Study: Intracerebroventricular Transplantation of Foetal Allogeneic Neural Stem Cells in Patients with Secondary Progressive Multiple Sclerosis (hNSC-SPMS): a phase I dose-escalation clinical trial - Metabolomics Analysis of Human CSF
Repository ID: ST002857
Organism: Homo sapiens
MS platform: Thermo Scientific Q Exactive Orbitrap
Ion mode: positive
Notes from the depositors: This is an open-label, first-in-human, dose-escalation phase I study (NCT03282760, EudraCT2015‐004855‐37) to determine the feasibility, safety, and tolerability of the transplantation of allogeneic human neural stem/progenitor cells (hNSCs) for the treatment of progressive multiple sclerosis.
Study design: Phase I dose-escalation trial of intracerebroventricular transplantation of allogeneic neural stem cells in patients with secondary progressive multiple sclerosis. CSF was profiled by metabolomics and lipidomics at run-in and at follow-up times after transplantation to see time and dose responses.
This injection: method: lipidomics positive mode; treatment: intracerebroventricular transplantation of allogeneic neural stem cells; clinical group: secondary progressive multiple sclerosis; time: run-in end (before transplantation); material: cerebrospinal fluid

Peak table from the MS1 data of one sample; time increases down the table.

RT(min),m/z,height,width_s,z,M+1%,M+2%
1.55,133.013,2.2e5,5,-,-,-
1.55,266.087,2.0e5,10,-,-,-
1.55,545.120,1.9e5,5,-,-,-
1.55,496.170,1.8e5,5,-,-,-
1.55,125.100,1.7e5,9,-,-,-
1.55,192.980,1.7e5,10,-,-,-
1.55,288.078,1.4e5,10,-,-,-
1.55,235.118,1.4e5,9,-,-,-
1.55,339.289,1.3e5,15,-,-,-
1.55,546.121,1.1e5,5,-,-,-
1.55,253.996,1.0e5,12,-,-,-
1.55,159.033,9.9e4,64,-,-,-
1.55,361.025,9.8e4,12,-,-,-
1.55,176.985,9.7e4,10,-,-,-
1.55,271.066,9.4e4,11,-,-,-
1.55,345.067,9.1e4,10,-,-,-
1.55,178.475,9.0e4,7,-,-,-
1.55,268.034,8.6e4,7,-,-,-
1.55,327.056,8.6e4,12,-,-,-
1.55,419.262,7.6e4,41,-,-,-
1.55,339.038,7.6e4,9,-,-,-
1.55,359.136,7.4e4,5,-,-,-
1.55,270.975,7.1e4,6,-,-,-
1.55,415.072,7.0e4,10,-,-,-
1.55,335.294,6.6e4,9,-,-,-
1.55,611.167,6.4e4,16,-,-,-
1.55,177.102,6.2e4,6,-,-,-
1.55,204.090,5.1e4,74,-,-,-
1.55,195.068,5.0e4,9,-,-,-
1.57,208.031,2.6e5,9,-,-,-
1.57,410.374,2.5e5,10,-,-,-
1.57,285.027,2.3e5,9,-,-,-
1.57,252.035,2.3e5,10,-,-,-
1.57,265.089,2.0e5,10,-,-,-
1.57,374.302,1.9e5,6,-,-,-
1.57,170.034,1.7e5,10,-,-,-
1.57,177.125,1.7e5,9,-,-,-
1.57,308.025,1.6e5,9,-,-,-
1.57,359.063,1.5e5,10,-,-,-
1.57,254.014,1.5e5,9,-,-,-
1.57,252.148,1.3e5,11,-,-,-
1.57,270.068,1.3e5,10,-,-,-
1.57,193.050,1.2e5,10,-,-,-
1.57,345.102,1.1e5,9,-,-,-
1.57,134.639,1.0e5,10,-,-,-
1.57,704.212,1.0e5,58,1,51,-
1.57,194.070,9.1e4,6,-,-,-
1.57,286.009,8.8e4,11,-,-,-
1.57,185.086,8.2e4,79,-,-,-
1.57,291.056,8.0e4,6,-,-,-
1.57,401.075,7.5e4,15,-,-,-
1.57,206.044,7.2e4,7,-,-,-
1.57,327.147,5.4e4,6,-,-,-
1.59,171.014,2.7e5,11,-,-,-
1.59,152.024,2.5e5,7,-,-,-
1.59,230.981,2.4e5,9,-,-,-
1.59,331.105,2.4e5,12,-,-,-
1.59,153.003,2.2e5,9,-,-,-
1.59,230.998,2.1e5,9,-,-,-
1.59,286.099,2.0e5,12,-,-,-
1.59,194.030,1.8e5,9,-,-,-
1.59,263.237,1.8e5,9,-,-,-
1.59,287.097,1.5e5,11,-,-,-
1.59,268.089,1.1e5,7,-,-,-
1.59,289.076,1.1e5,11,-,-,-
1.59,295.176,9.7e4,7,-,-,-
1.59,296.943,9.5e4,10,-,-,-
1.59,222.973,9.2e4,5,-,-,-
1.59,297.228,8.7e4,9,-,-,-
1.59,438.614,8.3e4,7,-,-,-
1.59,143.055,7.7e4,83,-,-,-
1.59,273.027,5.9e4,9,-,-,-
1.59,272.048,5.1e4,7,-,-,-
1.59,176.019,4.7e4,6,-,-,-
1.59,139.123,4.4e4,30,-,-,-
1.59,173.128,4.3e4,81,-,-,-
1.59,449.096,3.7e4,14,-,-,-
1.61,357.300,2.7e5,15,1,24,-
1.61,265.019,1.5e5,10,-,-,-
1.61,415.088,1.4e5,9,-,-,-
1.61,255.108,7.5e4,15,-,-,-
1.61,290.058,6.0e4,16,-,-,-
1.61,203.088,4.9e4,30,-,-,-
1.61,168.102,4.8e4,66,-,-,-
1.61,200.023,4.2e4,71,-,-,-
1.61,670.242,4.1e4,11,-,-,-
1.61,177.080,3.8e4,11,-,-,-
1.61,255.232,3.7e4,44,-,-,-
1.63,449.079,1.8e5,7,-,-,-
1.63,435.054,1.6e5,6,-,-,-
1.63,357.050,1.6e5,19,1,34,-
1.63,542.321,1.4e5,6,-,-,-
1.63,382.044,1.2e5,11,1,35,-
1.63,473.081,1.1e5,5,-,-,-
1.63,239.076,9.3e4,5,-,-,-
1.63,533.139,6.9e4,6,-,-,-
1.63,245.226,5.2e4,11,-,-,-
1.65,373.294,2.5e5,12,-,-,-
1.65,589.327,1.9e5,5,-,-,-
1.65,531.273,1.4e5,5,-,-,-
1.65,361.007,1.3e5,6,-,-,-
1.65,431.348,1.3e5,7,-,-,-
1.65,390.321,1.2e5,11,-,-,-
1.65,397.293,1.0e5,16,-,-,-
1.65,482.136,7.7e4,6,-,-,-
1.65,411.251,7.4e4,16,-,-,-
1.65,167.048,7.2e4,10,-,-,-
1.65,298.274,7.1e4,12,-,-,-
1.65,489.058,6.1e4,7,-,-,-
1.65,420.331,5.4e4,20,-,-,-
1.65,239.149,4.0e4,43,-,-,-
1.67,241.036,4.7e4,10,-,-,-
1.67,230.248,4.3e4,9,-,-,-
1.69,427.303,9.7e4,6,-,-,-
1.69,478.293,8.9e4,6,-,-,-
1.69,251.164,8.0e4,52,-,-,-
1.69,403.233,5.0e4,11,-,-,-
1.69,218.106,4.0e4,6,-,-,-
1.69,512.415,3.5e4,6,-,-,-
1.71,387.310,2.4e5,6,-,-,-
1.71,595.136,1.2e5,6,1,59,-
1.71,613.146,9.1e4,4,-,-,-
1.71,169.170,4.5e4,17,-,-,-
1.71,251.200,3.5e4,9,-,-,-
1.71,265.168,3.2e4,12,-,-,-
1.71,205.086,3.0e4,11,-,-,-
1.71,199.039,2.8e4,6,-,-,-
1.73,635.128,1.5e5,5,1,52,-
1.73,542.103,8.6e4,5,-,-,-
1.73,367.070,5.7e4,5,-,-,-
1.73,303.077,5.3e4,8,-,-,-
1.73,264.172,4.2e4,8,-,-,-
1.73,158.049,4.1e4,12,-,-,-
1.73,206.027,3.9e4,6,-,-,-
1.73,305.110,2.9e4,5,-,-,-
1.75,546.354,1.9e5,8,1,27,-
1.75,299.258,9.0e4,15,-,-,-
1.75,341.305,8.9e4,6,-,-,-
1.75,297.278,7.6e4,6,-,-,-
1.75,419.242,7.2e4,44,-,-,-
1.75,389.015,4.9e4,5,-,-,-
1.75,281.247,4.5e4,14,-,-,-
1.75,437.273,4.0e4,30,-,-,-
1.75,210.120,3.9e4,9,-,-,-
1.75,180.978,3.5e4,6,-,-,-
1.77,518.322,1.8e5,6,-,-,-
1.77,186.995,5.5e4,10,-,-,-
1.79,683.542,2.4e5,7,1,33,-
1.79,521.117,1.7e5,10,1,36,-
1.79,265.252,1.6e5,7,-,-,-
1.79,369.240,1.2e5,11,-,-,-
1.79,228.232,6.3e4,17,-,-,-
1.82,581.114,2.3e5,10,-,-,-
1.82,339.039,1.0e5,7,-,-,-
1.82,483.271,9.2e4,9,-,-,-
1.82,329.035,7.7e4,11,-,-,-
1.82,399.178,7.5e4,11,-,-,-
1.82,570.459,6.4e4,7,-,-,-
1.82,299.295,5.5e4,5,-,-,-
1.82,241.216,4.1e4,10,-,-,-
1.82,228.159,3.8e4,17,-,-,-
1.84,125.100,2.7e5,12,-,-,-
1.84,371.302,2.5e5,11,1,36,-
1.84,418.124,2.0e5,10,-,-,-
1.84,553.818,1.5e5,5,-,-,-
1.84,610.238,9.0e4,6,-,-,-
1.84,253.996,7.4e4,11,-,-,-
1.84,148.065,6.9e4,7,-,-,-
1.84,395.226,6.8e4,45,-,-,-
1.84,418.222,6.5e4,6,-,-,-
1.84,361.116,5.3e4,12,-,-,-
1.86,435.256,2.1e5,9,-,-,-
1.86,348.310,1.6e5,7,-,-,-
1.86,239.237,8.5e4,7,-,-,-
1.88,422.134,1.6e5,9,-,-,-
1.88,633.151,7.0e4,5,-,-,-
1.88,286.009,6.3e4,9,-,-,-
1.88,195.123,6.3e4,111,-,-,-
1.88,377.196,5.5e4,39,-,-,-
1.90,265.018,1.6e5,10,-,-,-
1.90,385.243,1.5e5,10,-,-,-
1.90,303.253,1.4e5,10,-,-,-
1.90,480.308,9.9e4,9,-,-,-
1.90,526.431,8.0e4,17,-,-,-
1.90,269.977,7.6e4,26,-,-,-
1.90,350.305,6.0e4,17,-,-,-
1.90,203.076,5.7e4,11,-,-,-
1.92,284.029,2.7e5,9,-,-,-
1.92,250.056,2.7e5,9,-,-,-
1.92,208.031,2.6e5,12,-,-,-
1.92,230.001,2.6e5,12,-,-,-
1.92,212.081,2.5e5,6,-,-,-
1.92,174.040,2.5e5,6,-,-,-
1.92,285.027,2.4e5,9,-,-,-
1.92,239.076,2.2e5,9,-,-,-
1.92,238.078,2.1e5,9,-,-,-
1.92,286.099,2.0e5,10,-,-,-
1.92,171.014,2.0e5,6,-,-,-
1.92,133.013,1.9e5,7,-,-,-
1.92,287.097,1.9e5,13,-,-,-
1.92,266.069,1.9e5,15,-,-,-
1.92,213.061,1.8e5,9,-,-,-
1.92,266.087,1.8e5,10,-,-,-
1.92,230.980,1.7e5,11,-,-,-
1.92,230.998,1.7e5,13,-,-,-
1.92,433.083,1.7e5,9,-,-,-
1.92,535.200,1.6e5,5,-,-,-
1.92,265.089,1.6e5,12,-,-,-
1.92,337.329,1.6e5,15,-,-,-
1.92,252.035,1.5e5,11,-,-,-
1.92,192.980,1.5e5,10,-,-,-
1.92,177.125,1.4e5,7,-,-,-
1.92,153.021,1.4e5,4,-,-,-
1.92,248.987,1.4e5,14,-,-,-
1.92,153.003,1.4e5,6,-,-,-
1.92,288.079,1.4e5,12,-,-,-
1.92,252.148,1.3e5,7,-,-,-
1.92,208.040,1.3e5,10,-,-,-
1.92,308.025,1.3e5,16,-,-,-
1.92,152.024,1.3e5,9,-,-,-
1.92,303.055,1.2e5,12,-,-,-
1.92,181.071,1.2e5,5,-,-,-
1.92,270.068,1.2e5,4,-,-,-
1.92,163.060,1.2e5,6,-,-,-
1.92,254.014,1.1e5,10,-,-,-
1.92,271.066,1.0e5,7,-,-,-
1.92,194.030,9.7e4,6,-,-,-
1.92,438.378,9.6e4,10,-,-,-
1.92,134.639,9.2e4,9,-,-,-
1.92,295.175,8.9e4,6,-,-,-
1.92,308.294,6.6e4,5,-,-,-
1.94,147.062,1.0e5,13,-,-,-
1.94,522.204,1.0e5,11,-,-,-
1.94,482.404,1.0e5,15,-,-,-
1.94,253.017,8.9e4,12,-,-,-
1.94,354.285,8.8e4,165,-,-,-
1.94,536.221,4.8e4,9,-,-,-
1.94,290.058,3.9e4,7,-,-,-
1.96,709.148,2.4e5,5,-,-,-
1.96,374.302,2.0e5,11,1,30,-
1.96,324.986,1.1e5,10,-,-,-
1.96,335.294,7.7e4,10,-,-,-
1.96,263.134,5.4e4,14,-,-,-
1.96,401.167,4.5e4,6,-,-,-
1.98,475.094,2.7e5,6,-,-,-
1.98,487.167,2.7e5,4,-,-,-
1.98,410.374,2.6e5,7,-,-,-
1.98,391.090,2.4e5,7,-,-,-
1.98,326.965,2.3e5,4,-,-,-
1.98,605.178,2.2e5,4,-,-,-
1.98,561.097,2.2e5,5,1,52,-
1.98,523.069,1.9e5,6,-,-,-
1.98,382.044,1.8e5,9,-,-,-
1.98,401.075,1.8e5,9,-,-,-
1.98,488.167,1.6e5,4,-,-,-
1.98,415.341,1.1e5,5,-,-,-
1.98,433.047,7.9e4,6,-,-,-
1.98,361.007,7.4e4,5,-,-,-
2.00,449.079,2.5e5,12,1,41,-
2.00,263.237,2.3e5,7,-,-,-
2.00,334.310,1.0e5,10,-,-,-
2.00,597.115,7.1e4,9,-,-,-
2.02,420.153,2.6e5,6,-,-,-
2.02,589.327,2.5e5,7,-,-,-
2.02,531.274,1.6e5,6,-,-,-
2.02,185.086,5.6e4,17,-,-,-
2.02,167.048,4.9e4,16,-,-,-
2.04,579.124,2.3e5,5,-,-,-
2.04,420.331,5.3e4,6,-,-,-
2.06,243.071,2.8e5,7,-,-,-
2.06,392.109,9.7e4,9,-,-,-
2.06,485.272,7.5e4,17,-,-,-
2.06,301.066,7.3e4,12,-,-,-
2.06,221.084,7.1e4,12,-,-,-
2.06,244.102,4.9e4,6,-,-,-
2.08,376.342,1.8e5,5,-,-,-
2.08,457.283,1.8e5,5,-,-,-
2.08,496.421,7.7e4,6,-,-,-
2.08,452.394,7.0e4,11,-,-,-
2.10,387.310,2.7e5,7,-,-,-
2.10,563.090,2.5e5,5,1,40,-
2.10,427.303,2.5e5,5,-,-,-
2.10,711.575,1.3e5,9,-,-,-
2.12,674.462,1.5e5,7,-,-,-
2.12,542.102,9.7e4,6,-,-,-
2.14,778.210,2.4e5,5,-,-,-
2.14,779.213,2.0e5,5,-,-,-
2.14,659.288,1.4e5,10,-,-,-
2.14,597.114,1.2e5,25,-,-,-
2.14,319.299,1.1e5,9,-,-,-
2.16,370.898,2.4e5,12,1,35,-
2.16,554.533,1.3e5,10,-,-,-
2.16,612.216,1.3e5,9,-,-,-
2.16,610.238,1.1e5,10,-,-,-
2.16,563.165,9.0e4,9,-,-,-
2.16,299.257,5.9e4,14,-,-,-
2.18,475.002,2.4e5,6,-,-,-
2.18,371.315,2.1e5,16,-,-,-
2.18,281.043,2.0e5,12,-,-,-
2.18,507.065,1.7e5,9,-,-,-
2.18,339.039,1.5e5,7,-,-,-
2.18,267.998,1.4e5,6,-,-,-
2.18,594.068,1.1e5,7,-,-,-
2.18,248.987,1.1e5,10,-,-,-
2.18,619.140,9.3e4,7,-,-,-
2.18,283.054,7.7e4,7,-,-,-
2.18,329.035,6.8e4,11,-,-,-
2.18,283.039,6.0e4,7,-,-,-
2.18,325.021,6.0e4,11,-,-,-
2.20,265.252,2.2e5,7,-,-,-
2.20,423.214,1.7e5,15,-,-,-
2.20,441.225,1.6e5,10,-,-,-
2.20,524.414,8.7e4,6,-,-,-
2.20,173.129,6.8e4,87,-,-,-
2.20,418.222,5.8e4,20,-,-,-
2.20,285.027,4.9e4,9,-,-,-
2.22,348.310,2.6e5,7,-,-,-
2.22,435.256,2.1e5,9,-,-,-
2.22,369.239,1.7e5,7,-,-,-
2.22,483.271,1.4e5,9,-,-,-
2.22,399.178,1.4e5,10,-,-,-
2.22,381.167,1.0e5,20,-,-,-
2.22,239.237,9.5e4,9,-,-,-
2.22,473.333,8.7e4,9,-,-,-
2.22,471.214,8.6e4,16,-,-,-
2.22,257.247,7.4e4,6,-,-,-
2.22,299.295,5.7e4,6,-,-,-
2.22,437.193,4.6e4,7,-,-,-
2.24,748.238,2.3e5,4,-,-,-
2.24,731.167,1.4e5,4,-,-,-
2.24,489.225,1.1e5,12,-,-,-
2.24,572.149,8.8e4,5,-,-,-
2.24,435.269,7.0e4,10,-,-,-
2.27,644.188,1.2e5,6,-,-,-
2.29,360.324,2.4e5,5,-,-,-
2.29,238.078,2.2e5,6,-,-,-
2.29,239.076,1.8e5,9,-,-,-
2.29,522.204,1.7e5,6,-,-,-
2.29,498.167,1.5e5,5,-,-,-
2.29,515.102,1.4e5,6,-,-,-
2.29,181.071,1.4e5,9,-,-,-
2.29,450.114,9.6e4,15,-,-,-
2.29,545.080,9.3e4,7,-,-,-
2.29,408.309,6.7e4,6,-,-,-
2.29,311.097,6.6e4,11,-,-,-
2.29,250.177,5.1e4,10,-,-,-
2.29,308.294,4.8e4,7,-,-,-
2.31,228.196,1.5e5,10,-,-,-
2.31,163.060,8.2e4,12,-,-,-
2.33,379.282,1.0e5,10,-,-,-
2.33,433.083,8.8e4,12,-,-,-
2.33,567.119,8.3e4,17,-,-,-
2.33,324.986,7.9e4,9,-,-,-
2.33,408.117,5.3e4,29,-,-,-
2.33,598.115,3.6e4,21,-,-,-
2.35,546.121,2.7e5,5,-,-,-
2.35,391.091,2.7e5,7,1,30,-
2.35,605.178,2.4e5,7,1,59,41
2.35,401.075,2.2e5,11,1,43,-
2.35,547.118,2.1e5,5,1,25,-
2.35,326.965,2.1e5,7,-,-,-
2.35,561.098,1.9e5,6,1,49,-
2.35,344.977,1.7e5,5,-,-,-
2.35,509.171,1.7e5,7,-,-,-
2.35,382.044,1.6e5,10,1,28,-
2.35,432.069,1.5e5,11,-,-,-
2.35,694.135,1.5e5,11,-,-,-
2.35,433.047,1.3e5,6,-,-,-
2.35,475.185,1.2e5,7,-,-,-
2.35,491.125,1.2e5,7,-,-,-
2.35,627.162,1.1e5,7,-,-,-
2.35,419.085,6.4e4,9,-,-,-
2.37,415.341,1.2e5,7,-,-,-
2.37,628.629,1.1e5,11,-,-,-
2.37,431.243,4.3e4,7,-,-,-
2.39,655.131,2.6e5,7,1,62,31
2.39,392.108,8.6e4,14,-,-,-
2.39,685.257,7.2e4,5,-,-,-
2.39,221.085,7.2e4,6,-,-,-
2.39,334.310,7.1e4,11,-,-,-
2.39,331.105,4.3e4,6,-,-,-
2.41,698.273,7.6e4,10,-,-,-
2.45,701.560,1.2e5,4,-,-,-
2.47,457.284,2.1e5,8,1,22,-
2.47,711.493,1.7e5,4,-,-,-
2.47,397.271,1.6e5,6,-,-,-
2.47,376.342,1.5e5,6,-,-,-
2.47,463.287,1.4e5,8,-,-,-
2.47,463.301,9.8e4,7,-,-,-
2.47,473.265,5.9e4,62,-,-,-
2.47,267.268,5.4e4,9,-,-,-
2.49,583.206,6.1e4,5,-,-,-
2.49,655.168,5.5e4,5,-,-,-
2.49,619.097,5.2e4,6,-,-,-
2.49,562.129,3.9e4,6,-,-,-
2.51,596.223,1.6e5,8,-,-,-
2.51,719.229,1.4e5,5,-,-,-
2.51,447.347,1.2e5,11,1,34,-
2.51,589.121,1.2e5,6,-,-,-
2.51,507.157,1.1e5,6,-,-,-
